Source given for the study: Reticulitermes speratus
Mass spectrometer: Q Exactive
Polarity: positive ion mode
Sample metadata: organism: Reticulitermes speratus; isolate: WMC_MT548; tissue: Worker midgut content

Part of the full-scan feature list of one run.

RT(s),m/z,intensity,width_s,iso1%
2264,840.5854,2.6e4,12,-
2264,422.1031,2.4e4,48,-
2266,603.5231,5.9e4,14,49
2266,820.5235,5.6e4,14,43
2266,304.2337,5.1e4,46,-
2266,804.5483,3.8e4,14,-
2266,602.5485,3.3e4,32,-
2266,618.5223,3.1e4,20,-
2266,773.6246,2.8e4,10,-
2266,302.9338,2.6e4,86,-
2266,606.5219,2.5e4,10,-
2268,782.5681,1.7e5,18,48
2268,798.5414,1.4e5,16,48
2268,794.5676,1.3e5,12,54
2268,912.7089,7.3e4,12,66
2268,842.7399,4.0e4,8,-
2268,505.4598,3.8e4,8,-
2268,832.5227,3.4e4,8,-
2268,521.4336,3.1e4,8,-
2268,816.5492,2.6e4,8,-
2270,810.5426,9.2e4,11,52
2270,587.5486,4.4e4,14,40
2272,742.5747,5.9e4,12,-
2274,614.5484,7.2e4,10,-
2276,714.5887,8.1e4,12,30
2276,304.1861,2.6e4,22,-
2276,735.5177,2.6e4,32,-
2278,935.6537,1.6e5,12,63
2278,919.6794,1.5e5,10,55
2278,629.5121,5.4e4,16,-
2278,879.6880,4.1e4,10,58
2280,645.4861,1.3e5,16,42
2280,806.6511,8.8e4,12,48
2280,295.9565,5.5e4,183,-
2280,794.6513,3.6e4,8,-
2280,827.5792,3.4e4,8,-
2282,796.6206,4.8e4,18,55
2282,812.5918,3.9e4,12,-
2282,560.4712,3.8e4,8,-
2282,345.1310,2.4e4,46,-
2284,610.5773,1.6e5,14,41
2284,632.5591,6.9e4,10,42
2284,772.6602,3.6e4,28,-
2284,294.8671,3.2e4,196,-
2284,600.5202,2.7e4,14,-
2286,648.5330,7.0e4,14,48
2286,592.5670,5.4e4,17,-
2286,791.5813,4.9e4,26,-
2286,733.5375,4.8e4,35,53
2288,573.4437,7.0e4,11,-
2288,551.3865,6.5e4,11,-
2288,513.4296,5.8e4,9,-
2288,762.6261,5.0e4,20,54
2288,530.4568,4.8e4,12,-
2288,512.4227,4.1e4,9,-
2288,745.5890,2.6e4,27,-
2290,304.2716,2.7e4,42,-
2293,712.6093,1.4e5,32,48
2293,607.4701,8.9e4,12,-
2293,586.5410,7.1e4,12,41
2293,798.5425,5.0e4,12,-
2293,775.6059,4.7e4,20,-
2293,254.8810,2.9e4,86,-
2293,798.6015,2.9e4,12,-
2295,770.6512,1.2e5,39,55
2295,919.6581,1.2e5,10,61
2295,662.5725,1.1e5,12,49
2295,683.5015,9.8e4,10,38
2295,806.4874,9.6e4,12,47
2295,814.5273,7.5e4,12,48
2295,852.4829,5.0e4,12,-
2295,623.6092,4.5e4,8,-
2295,836.5090,4.5e4,12,-
2295,858.5005,4.3e4,12,-
2295,903.6837,3.8e4,10,-
2295,728.6040,3.6e4,40,-
2295,786.4944,3.6e4,12,-
2295,589.5559,2.9e4,10,-
2295,667.5270,2.8e4,10,-
2295,241.2161,2.5e4,78,-
2297,786.7130,1.0e5,8,54
2297,647.4649,8.1e4,10,-
2297,304.2626,4.3e4,60,-
2297,792.5843,3.7e4,30,-
2297,820.6151,3.6e4,22,-
2297,650.5720,3.2e4,46,-
2297,784.4909,3.0e4,52,-
2297,631.4912,2.6e4,14,-
2297,237.1638,2.4e4,52,-
2299,624.5566,1.7e5,12,49
2299,743.5801,1.6e5,31,47
2299,645.4859,1.6e5,12,43
2299,560.5041,4.0e4,26,-
2299,512.3308,2.6e4,24,-
2299,794.5458,2.5e4,14,-
2300,756.5906,1.5e5,12,57
2300,320.2067,2.6e4,58,-
2303,912.7087,1.3e5,10,53
2303,798.6817,8.3e4,24,55
2303,819.6125,5.9e4,28,-
2303,741.6339,2.7e4,23,-
2303,833.2423,2.3e4,58,-
2304,790.6284,1.1e5,12,48
2304,760.6969,7.3e4,22,57
2304,530.5146,3.4e4,10,-
2304,653.4152,2.3e4,50,-
2307,507.4749,7.4e4,10,-
2307,523.4487,5.0e4,10,46
2307,625.5195,3.6e4,10,-
2307,1295.3663,3.4e4,14,74
2309,770.5462,1.6e5,12,49
2309,502.5197,7.2e4,12,39
2309,787.6692,4.2e4,42,44
2309,485.4932,2.9e4,8,-
2311,796.6662,7.5e4,35,-
2311,792.5300,5.8e4,12,-
2311,776.5534,4.1e4,14,-
2311,722.5933,3.5e4,36,-
2311,780.5900,3.2e4,14,62
2312,786.5714,1.4e5,29,38
2312,632.5241,1.4e5,10,40
2312,800.6535,1.2e5,16,49
2312,591.4965,1.2e5,12,43
2312,653.4544,1.0e5,10,43
2312,664.5519,9.2e4,12,45
2312,742.6196,4.6e4,26,51
2312,685.4800,4.2e4,10,-
2312,615.4950,4.0e4,12,-
2312,860.3265,2.8e4,16,82
2312,551.5032,2.8e4,10,-
2312,801.6220,2.6e4,31,-
2312,338.0088,2.4e4,88,-
2312,777.6465,2.4e4,38,-
2316,679.4318,1.2e5,12,39
2318,690.5671,1.2e5,8,43
2318,702.5668,1.2e5,10,51
2318,624.5926,7.9e4,12,-
2318,711.4971,5.7e4,10,-
2318,723.4962,5.2e4,10,-
2318,838.6308,4.5e4,14,62
2318,710.5936,3.3e4,22,63
2318,846.6303,2.6e4,26,-
2318,349.9972,2.4e4,163,-
2320,769.5954,1.2e5,27,49
2320,824.6949,6.2e4,27,60
2320,677.4932,5.8e4,10,-
2320,285.9690,4.1e4,86,-
2320,854.6040,3.9e4,14,-
2320,777.5626,3.1e4,28,-
2320,814.6562,3.0e4,18,-
2322,701.4734,1.3e5,12,43
2322,595.5303,1.2e5,12,44
2322,756.6337,8.6e4,12,61
2322,641.5904,6.4e4,10,-
2322,708.4996,5.6e4,11,-
2322,571.9052,2.9e4,16,-
2322,226.1590,2.7e4,90,-
2322,346.0260,2.7e4,16,-
2324,673.4808,1.4e5,12,52
2324,778.5726,1.1e5,12,49
2324,685.5008,1.1e5,10,-
2324,679.4822,9.6e4,12,-
2324,726.6248,5.9e4,29,47
2324,717.4470,5.8e4,10,-
2324,794.5466,5.5e4,12,-
2324,694.4470,5.0e4,8,-
2324,795.5502,4.7e4,11,-
2324,431.2380,2.7e4,48,-
2326,828.6495,1.5e5,10,60
2326,744.5907,9.6e4,14,49
2326,736.6090,9.6e4,18,54
2326,259.0788,5.0e4,71,-
2326,658.5107,4.3e4,34,-
2326,691.4445,4.2e4,10,-
2326,657.5068,3.8e4,16,-
2326,747.5544,2.9e4,12,-
2326,766.5729,2.6e4,8,-
2326,361.9128,2.5e4,89,-
2328,782.6076,1.2e5,12,56
2328,844.6144,5.8e4,20,73
2328,527.4465,5.4e4,8,-
2328,757.5388,3.6e4,17,-
2328,388.8572,3.4e4,140,-
2328,681.4851,2.7e4,13,-
2328,565.3625,2.6e4,16,-
2330,724.6080,2.7e4,24,-
2332,637.6247,1.4e5,10,-
2332,236.9084,4.8e4,214,-
2332,827.6386,4.8e4,28,-
2332,872.6468,4.7e4,20,-
2332,260.1534,3.8e4,42,-
2332,230.1237,3.7e4,107,-
2332,290.9126,3.5e4,252,-
2332,318.1534,3.1e4,87,-
2332,271.2266,2.6e4,66,-
2332,223.0636,2.6e4,39,-
2332,336.0080,2.6e4,88,-
2332,305.2156,2.4e4,120,-
2334,638.6278,1.5e5,12,-
2334,711.5157,1.4e5,10,40
2334,683.5250,1.4e5,10,43
2334,796.6150,1.3e5,22,35
2334,813.5906,1.1e5,22,44
2334,843.6119,1.1e5,24,-
2334,773.5695,1.1e5,22,48
2334,703.5094,9.8e4,10,31
2334,682.5783,8.4e4,10,-
2334,717.4601,7.7e4,9,-
2334,744.4788,7.7e4,9,-
2334,773.4857,6.9e4,10,-
2334,616.5649,6.8e4,10,-
2334,227.0703,5.7e4,322,-
2334,446.2911,4.6e4,35,-
2334,260.1936,4.4e4,184,-
2334,804.5840,4.1e4,26,-
2334,740.4649,3.4e4,33,-
2334,681.2538,3.3e4,36,-
2334,357.2358,3.1e4,18,-
2334,237.1638,3.1e4,39,-
2334,842.6702,2.6e4,18,-
2334,304.1896,2.6e4,43,-
2336,734.5143,1.0e5,10,41
2336,743.4625,8.9e4,10,-
2336,720.4615,7.8e4,12,-
2336,632.5387,7.4e4,14,-
2336,652.5877,6.8e4,12,-
2336,691.5089,4.5e4,11,-
2336,789.4580,4.4e4,9,-
2336,719.4581,4.2e4,9,-
2336,784.5851,3.2e4,14,-
2336,785.6704,3.1e4,28,-
2336,335.0327,3.0e4,232,-
2336,818.6877,2.9e4,16,-
2336,306.2635,2.5e4,65,-
2336,320.2069,2.4e4,18,-
2336,304.3078,2.4e4,23,-
2338,871.6435,8.4e4,20,-
2338,780.5888,7.4e4,10,54
2338,750.6249,6.6e4,20,59
2338,855.6697,5.7e4,20,63
2338,304.2626,5.2e4,28,-
2338,791.5632,4.9e4,74,-
2338,304.3033,3.1e4,92,-
2338,746.6057,2.8e4,8,-
2338,243.0427,2.7e4,44,-
2338,233.0934,2.4e4,183,-
2338,231.1591,2.4e4,26,-
2340,850.7140,1.4e5,20,51
2340,667.5274,8.0e4,10,48
2340,574.4870,4.4e4,8,-
2340,276.1210,4.1e4,25,-
2340,336.8435,3.7e4,53,-
2340,230.2479,2.6e4,32,-
2340,729.6278,2.4e4,18,-
2342,796.5829,1.2e5,9,59
2342,812.5555,1.1e5,10,44
2342,770.6516,1.0e5,10,-
2342,803.5795,9.6e4,11,-
2342,787.6060,6.9e4,25,-
2342,834.5401,4.4e4,11,-
2342,379.2489,3.4e4,18,-
2342,771.5540,3.0e4,18,-
2344,754.6511,4.2e4,27,41
2346,621.4859,6.6e4,11,-
2346,304.2337,4.0e4,17,-
2346,605.5124,3.5e4,13,-
2348,744.5907,5.2e4,9,59
2348,600.5567,4.7e4,13,-
2350,514.4383,4.5e4,10,-
2350,622.5778,3.0e4,8,-
2352,829.5958,9.1e4,11,56
2352,817.5960,7.0e4,11,-
2354,796.6668,9.8e4,15,66
2354,813.6224,4.8e4,11,57
2354,341.3046,4.7e4,11,-
2354,337.2734,4.1e4,10,-
2354,759.5539,3.7e4,20,-
2356,685.5173,5.4e4,12,-
2356,780.6701,4.8e4,11,42
2356,669.5430,2.8e4,14,-
2357,664.5879,9.0e4,14,40
2357,241.2161,2.5e4,50,-
2359,242.9254,5.4e4,313,-
2359,591.5347,3.5e4,16,-
2359,854.6659,3.1e4,22,-
2359,666.5671,3.0e4,10,-
2361,765.6438,8.5e4,25,-
2364,1166.8146,3.2e4,18,-
2366,746.6087,5.6e4,9,63
2366,767.5383,3.8e4,11,-
2366,704.6343,3.4e4,9,-
2366,372.8830,2.7e4,81,-
2366,621.4861,2.4e4,17,-
2368,608.5983,4.1e4,15,62
2368,600.5572,2.7e4,9,-
2370,638.6086,3.0e4,9,-
2371,457.2717,1.1e5,7,-
2371,441.2977,6.7e4,20,-
2371,297.2425,3.9e4,20,-
2371,596.5979,3.6e4,11,-
2371,663.4539,3.3e4,41,-
2371,279.2318,2.5e4,76,-
2377,647.5016,1.5e5,12,52
2377,619.4704,9.7e4,10,47
2377,631.5274,7.9e4,10,34
2377,304.2336,4.7e4,15,-
2379,919.6580,1.4e5,9,56
2379,598.5408,1.0e5,10,32
2379,631.5545,3.0e4,16,56
2379,615.5798,3.0e4,11,-
2381,917.6432,1.2e5,12,-
2381,778.6561,1.2e5,43,62
2381,640.5514,2.9e4,13,-
2381,783.6111,2.8e4,33,-
2381,772.6670,2.5e4,40,-
2383,918.6463,1.2e5,10,-
2383,861.6767,7.5e4,12,73
2383,901.6691,6.6e4,12,70
2383,799.5861,6.0e4,21,58
2383,673.5175,4.7e4,18,51
2385,316.0016,3.1e4,192,-
2386,802.6692,7.0e4,17,50
2386,302.9338,3.0e4,118,-
2386,304.1922,2.8e4,27,-
2386,533.4908,2.4e4,8,-
2389,773.2758,1.5e5,10,69
2389,579.4778,1.1e5,17,56
2389,617.4332,6.6e4,12,-
2389,678.6039,6.1e4,10,-
2389,601.4596,5.9e4,13,-
2389,745.5956,4.7e4,27,-
2389,542.5147,2.6e4,8,-
2389,304.3019,2.5e4,57,-
2392,761.5684,1.2e5,27,55
2392,628.5512,9.9e4,11,48
2392,228.9785,3.8e4,101,-
2392,392.9938,3.3e4,89,-
2392,508.5456,3.3e4,9,-
2392,318.2274,3.2e4,31,-
2392,784.4910,2.7e4,14,-
2392,433.2142,2.4e4,113,-
2394,803.6376,1.0e5,29,53
2394,784.6666,9.7e4,21,58
2394,467.3731,7.8e4,21,-
2394,602.5175,5.9e4,8,-
2394,830.6892,3.2e4,21,-
2394,649.4811,3.2e4,9,-
2394,476.3069,3.1e4,37,-
2394,361.9127,3.0e4,61,-
2394,328.0113,2.7e4,188,-
2394,668.5738,2.5e4,13,-
2394,373.9630,2.4e4,17,-
2396,229.1433,2.7e4,21,-
2396,791.5939,2.6e4,29,-
2396,815.6397,2.5e4,19,-
2396,274.9386,2.4e4,62,-
2396,512.3310,2.3e4,29,-
2398,758.6062,1.5e5,9,62
2398,808.7028,7.8e4,17,65
2398,804.6736,3.2e4,34,-
2398,734.6060,3.1e4,8,-
2400,829.6534,1.7e5,25,51
2400,577.5189,4.2e4,12,-
2400,780.5884,3.6e4,9,-
2402,790.5906,1.2e5,19,-
2402,831.6665,1.1e5,17,52
2402,659.5222,9.8e4,10,-
2402,796.6854,3.5e4,19,-
2402,310.8406,2.6e4,166,-
2402,252.1236,2.4e4,149,-
2402,338.8423,2.4e4,90,-
2404,687.4965,8.6e4,21,-
2404,805.5958,5.3e4,25,51
2404,641.5060,4.9e4,12,-
2404,855.7403,3.8e4,15,-
2404,673.5178,3.7e4,8,-
2404,791.6748,3.3e4,19,-
2404,230.2478,2.4e4,92,-
2406,493.3887,1.6e5,23,36
2406,1004.7624,5.5e4,15,80
2406,792.7483,4.0e4,12,-
2406,1009.7175,3.1e4,10,-
2406,663.4541,2.5e4,19,-
2406,401.7636,2.4e4,58,-
2408,810.6817,1.3e5,19,53
2408,820.7034,1.0e5,17,55
2408,831.6122,9.0e4,17,51
2408,782.6044,3.1e4,8,-
2408,262.0689,2.8e4,75,-
2410,760.6216,1.6e5,12,47
2410,834.7187,1.2e5,17,48
2410,641.5916,1.1e5,9,-
2410,817.6925,3.7e4,14,-
2410,423.7769,3.3e4,66,-
2412,320.8696,7.5e4,410,-
2412,704.5834,4.7e4,10,-
2412,603.5353,4.5e4,19,-
2412,708.6136,3.4e4,8,-
2413,265.1321,8.6e4,632,-
2415,295.0035,6.3e4,618,-
